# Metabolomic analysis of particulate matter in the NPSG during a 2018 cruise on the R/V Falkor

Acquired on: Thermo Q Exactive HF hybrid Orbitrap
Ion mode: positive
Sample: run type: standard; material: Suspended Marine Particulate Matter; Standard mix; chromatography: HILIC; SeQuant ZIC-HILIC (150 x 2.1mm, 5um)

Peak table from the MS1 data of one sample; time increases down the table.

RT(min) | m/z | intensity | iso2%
1.03 | 153.102 | 4.6e4 | -
1.04 | 295.190 | 6.9e4 | -
1.04 | 225.123 | 6.7e4 | -
1.04 | 183.113 | 5.6e4 | -
1.04 | 237.112 | 5.5e4 | -
1.04 | 281.138 | 5.0e4 | -
1.04 | 274.201 | 4.8e4 | -
1.04 | 230.175 | 4.5e4 | -
1.06 | 218.103 | 5.5e4 | -
1.07 | 271.190 | 5.4e4 | -
1.07 | 184.097 | 5.2e4 | -
1.09 | 167.143 | 7.4e4 | -
1.09 | 237.185 | 4.9e4 | -
1.09 | 268.155 | 4.0e4 | -
1.10 | 331.175 | 7.1e4 | -
1.10 | 139.988 | 5.6e4 | -
1.10 | 169.159 | 5.3e4 | -
1.10 | 188.092 | 5.1e4 | -
1.10 | 404.265 | 4.9e4 | -
1.10 | 236.149 | 4.5e4 | -
1.13 | 105.074 | 5.8e4 | -
1.13 | 235.133 | 5.4e4 | -
1.15 | 207.018 | 5.1e4 | -
1.16 | 198.149 | 6.1e4 | -
1.16 | 267.122 | 5.5e4 | -
1.16 | 198.113 | 5.1e4 | -
1.18 | 266.223 | 1.0e5 | -
1.18 | 162.984 | 5.4e4 | -
1.18 | 105.045 | 4.3e4 | -
1.20 | 281.175 | 6.2e4 | -
1.20 | 154.094 | 3.9e4 | -
1.23 | 292.139 | 8.4e4 | -
1.23 | 117.103 | 5.0e4 | -
1.23 | 114.055 | 4.6e4 | -
1.24 | 71.050 | 5.8e4 | -
1.24 | 90.055 | 4.9e4 | -
1.26 | 448.254 | 4.5e4 | -
1.26 | 147.984 | 4.1e4 | -
1.27 | 192.102 | 5.3e4 | -
1.27 | 335.189 | 5.0e4 | -
